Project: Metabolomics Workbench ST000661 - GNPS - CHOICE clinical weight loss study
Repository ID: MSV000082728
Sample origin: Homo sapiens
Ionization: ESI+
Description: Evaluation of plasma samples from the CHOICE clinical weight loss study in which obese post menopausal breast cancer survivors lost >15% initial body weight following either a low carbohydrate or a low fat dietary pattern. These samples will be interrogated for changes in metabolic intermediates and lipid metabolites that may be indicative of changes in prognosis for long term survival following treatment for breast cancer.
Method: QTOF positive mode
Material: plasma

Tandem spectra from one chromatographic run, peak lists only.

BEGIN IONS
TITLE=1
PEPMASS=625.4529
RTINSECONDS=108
104.109 14
184.074 6
237.079 2
528.318 9
541.324 1
625.453 100
END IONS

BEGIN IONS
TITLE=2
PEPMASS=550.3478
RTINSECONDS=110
59.064 11
184.073 65
229.003 4
435.168 10
491.236 6
550.351 100
END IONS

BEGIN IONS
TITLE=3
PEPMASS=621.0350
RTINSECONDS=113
146.875 5
184.072 5
232.982 14
250.992 3
324.909 17
427.012 99
445.023 10
560.994 3
603.026 69
621.037 100
END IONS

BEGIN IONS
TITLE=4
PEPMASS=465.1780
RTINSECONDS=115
83.050 3
113.001 2
113.013 2
117.010 12
147.017 7
195.043 17
213.052 33
213.069 9
217.024 6
259.015 48
275.067 7
331.129 2
387.192 14
409.121 27
433.159 8
465.180 100
END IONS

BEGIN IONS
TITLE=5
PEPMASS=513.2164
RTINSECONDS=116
232.984 9
319.195 6
393.176 4
457.151 100
513.222 63
END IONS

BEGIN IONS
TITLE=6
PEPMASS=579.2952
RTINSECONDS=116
59.064 18
104.109 1
195.039 1
279.114 5
327.041 2
391.006 3
409.131 2
436.157 1
436.183 6
465.164 3
465.191 6
519.234 16
523.094 2
577.456 3
579.294 100
END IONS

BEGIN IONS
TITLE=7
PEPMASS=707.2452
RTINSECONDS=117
217.019 13
324.907 7
427.011 34
445.025 6
457.153 100
513.217 48
513.366 5
707.250 97
END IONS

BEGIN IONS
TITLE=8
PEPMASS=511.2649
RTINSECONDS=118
86.098 6
104.108 20
105.112 6
125.000 9
166.062 4
184.073 100
185.076 28
327.287 4
328.294 6
434.272 3
492.340 8
493.347 43
509.738 4
END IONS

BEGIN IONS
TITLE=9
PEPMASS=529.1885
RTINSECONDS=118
86.099 14
104.108 81
136.934 9
161.023 14
162.946 5
184.076 36
316.967 13
327.286 27
473.122 98
492.279 8
492.347 100
529.190 42
END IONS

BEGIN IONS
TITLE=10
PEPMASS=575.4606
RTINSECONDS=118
81.069 2
195.035 9
279.230 10
447.343 4
449.372 3
521.425 6
534.370 10
539.432 3
539.446 4
539.474 3
557.461 31
557.498 3
575.464 100
END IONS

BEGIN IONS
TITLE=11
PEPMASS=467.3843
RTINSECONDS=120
59.063 51
59.081 11
195.042 6
259.012 7
261.018 2
390.340 6
404.368 22
414.346 12
414.370 13
432.351 27
449.389 9
450.361 18
467.386 100
END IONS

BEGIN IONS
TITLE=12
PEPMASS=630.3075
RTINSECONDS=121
104.112 4
203.010 8
244.956 4
360.056 7
455.193 6
473.269 6
527.205 42
527.234 3
532.337 22
548.310 10
548.332 2
556.265 2
570.287 8
630.307 100
END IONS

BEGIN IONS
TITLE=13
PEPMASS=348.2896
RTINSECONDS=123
59.063 3
116.970 3
195.031 5
306.230 3
307.195 76
307.279 5
325.203 5
331.264 3
331.284 4
348.291 100
END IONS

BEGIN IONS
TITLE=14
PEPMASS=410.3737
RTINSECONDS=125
57.070 3
59.065 57
69.074 3
84.087 5
113.136 7
115.077 14
116.968 6
137.068 3
149.023 100
151.076 3
167.032 8
177.093 4
178.098 8
191.107 4
195.042 3
217.022 4
261.150 8
261.184 8
307.193 9
309.191 10
369.209 90
392.358 4
393.224 37
410.373 61
END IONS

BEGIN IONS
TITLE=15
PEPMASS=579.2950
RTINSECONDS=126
58.887 1
59.064 14
59.083 4
355.215 9
385.075 2
409.132 4
414.983 1
465.179 14
519.226 1
579.296 100
END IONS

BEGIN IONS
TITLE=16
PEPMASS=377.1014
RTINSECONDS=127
65.041 3
83.052 4
98.978 13
119.025 7
129.012 14
143.108 3
147.021 72
159.082 5
165.030 9
175.014 24
195.041 4
214.958 4
223.058 6
241.059 6
241.071 6
245.005 13
256.962 63
295.201 3
317.021 7
321.031 100
321.057 12
END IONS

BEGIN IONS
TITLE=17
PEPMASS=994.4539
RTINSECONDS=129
377.093 17
433.156 34
489.218 100
506.244 38
865.295 9
921.366 11
977.422 10
994.457 49
END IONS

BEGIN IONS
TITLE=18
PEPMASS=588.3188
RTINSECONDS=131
59.063 4
100.112 7
100.120 2
195.035 14
196.052 2
200.049 4
200.064 2
331.975 2
377.094 3
394.047 6
394.076 6
425.312 2
425.333 3
433.152 12
433.171 4
442.092 3
468.190 3
471.305 6
489.219 3
502.079 3
503.203 4
528.174 10
528.220 2
528.314 2
531.136 2
532.124 5
547.202 1
571.284 18
588.320 100
END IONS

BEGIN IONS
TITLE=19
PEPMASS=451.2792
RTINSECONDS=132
59.065 51
195.046 3
199.036 3
322.036 12
377.096 4
378.093 14
391.213 9
391.287 13
393.028 4
415.353 29
433.370 15
434.159 53
451.278 100
END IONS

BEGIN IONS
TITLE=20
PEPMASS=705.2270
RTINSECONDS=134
217.018 9
254.971 5
448.992 100
455.130 4
467.014 4
511.200 24
645.013 4
664.373 17
705.226 52
END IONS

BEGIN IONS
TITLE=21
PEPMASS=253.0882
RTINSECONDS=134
59.064 41
88.939 3
114.953 3
116.969 80
134.978 6
152.989 3
195.036 100
253.091 6
END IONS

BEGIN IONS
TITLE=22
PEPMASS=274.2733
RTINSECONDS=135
69.070 3
116.964 4
239.135 21
257.092 11
257.150 5
257.228 11
274.272 100
END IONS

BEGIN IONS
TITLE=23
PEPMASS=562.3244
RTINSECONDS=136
86.103 2
104.112 1
162.954 5
217.019 2
279.947 3
306.008 6
503.253 28
521.237 9
560.590 2
562.325 100
END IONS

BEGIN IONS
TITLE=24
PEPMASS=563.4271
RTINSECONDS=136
59.062 1
59.069 3
162.954 3
283.185 5
307.016 1
309.185 1
339.252 22
493.218 2
503.243 2
504.257 6
505.188 2
545.409 9
563.431 100
END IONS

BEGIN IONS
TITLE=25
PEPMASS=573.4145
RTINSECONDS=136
126.977 1
195.036 4
379.284 1
431.101 2
453.183 22
453.286 1
513.206 4
513.330 16
555.445 5
571.576 1
573.414 100
END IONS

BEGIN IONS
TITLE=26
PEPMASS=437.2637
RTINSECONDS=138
243.088 11
295.193 100
313.223 11
336.223 5
336.238 13
355.220 14
355.249 3
377.201 46
437.258 12
END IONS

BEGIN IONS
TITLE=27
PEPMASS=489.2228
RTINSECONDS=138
148.889 11
232.984 54
250.990 6
294.992 19
295.204 18
321.033 7
377.091 3
429.140 8
433.159 9
489.224 100
END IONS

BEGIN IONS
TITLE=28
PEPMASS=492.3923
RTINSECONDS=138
141.018 48
149.101 6
159.027 12
195.037 35
223.167 11
251.198 49
327.235 17
411.092 15
439.359 34
457.351 5
475.380 100
475.418 16
END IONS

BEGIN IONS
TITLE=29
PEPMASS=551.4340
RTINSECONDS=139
184.073 42
185.078 4
295.196 100
341.296 8
487.276 35
490.216 6
490.232 5
491.212 9
491.233 41
533.457 10
551.426 32
END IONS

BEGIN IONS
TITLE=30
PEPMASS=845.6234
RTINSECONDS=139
104.109 2
184.071 4
651.460 13
785.406 10
785.467 6
809.531 6
827.478 7
827.503 3
845.616 100
END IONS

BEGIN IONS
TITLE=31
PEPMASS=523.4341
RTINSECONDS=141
104.110 5
147.119 4
169.104 17
184.075 100
185.074 4
381.323 6
469.397 21
487.418 7
505.410 7
505.439 52
506.374 41
523.440 87
END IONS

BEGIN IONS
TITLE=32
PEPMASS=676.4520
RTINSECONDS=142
184.073 25
616.174 25
676.453 100
END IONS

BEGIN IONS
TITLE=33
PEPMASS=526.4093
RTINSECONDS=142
86.098 5
104.108 26
105.112 11
125.000 7
184.074 100
185.076 47
186.078 30
343.312 5
508.369 66
524.713 5
END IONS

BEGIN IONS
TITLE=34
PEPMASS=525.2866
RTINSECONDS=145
86.099 4
104.108 21
105.111 5
125.000 7
184.073 100
185.077 24
342.309 5
506.361 4
507.365 40
523.711 4
END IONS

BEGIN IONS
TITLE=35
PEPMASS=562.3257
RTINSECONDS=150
59.066 7
104.109 4
433.155 2
503.249 36
560.549 2
562.328 100
END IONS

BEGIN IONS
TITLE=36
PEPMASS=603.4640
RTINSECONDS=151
219.175 13
321.210 100
339.220 6
603.466 97
END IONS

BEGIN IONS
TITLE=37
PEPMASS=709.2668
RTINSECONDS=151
232.984 6
324.908 8
427.012 100
445.025 7
709.268 99
END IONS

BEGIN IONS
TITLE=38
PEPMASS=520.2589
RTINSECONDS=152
133.103 9
147.020 12
147.036 3
321.032 46
377.092 100
386.303 5
433.150 64
459.217 20
479.162 12
479.195 47
479.225 6
503.232 77
503.268 21
520.260 21
END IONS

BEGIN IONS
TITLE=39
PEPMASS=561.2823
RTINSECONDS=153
59.065 20
124.999 1
367.263 5
459.216 13
479.199 4
501.250 4
501.272 8
503.228 1
503.251 4
520.250 2
520.275 11
543.337 4
561.284 100
END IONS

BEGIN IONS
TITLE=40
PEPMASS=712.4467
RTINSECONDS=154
184.072 3
393.087 1
441.991 1
525.176 4
529.387 29
581.244 12
637.307 28
638.304 4
652.177 3
652.314 1
653.380 26
653.444 1
712.456 100
END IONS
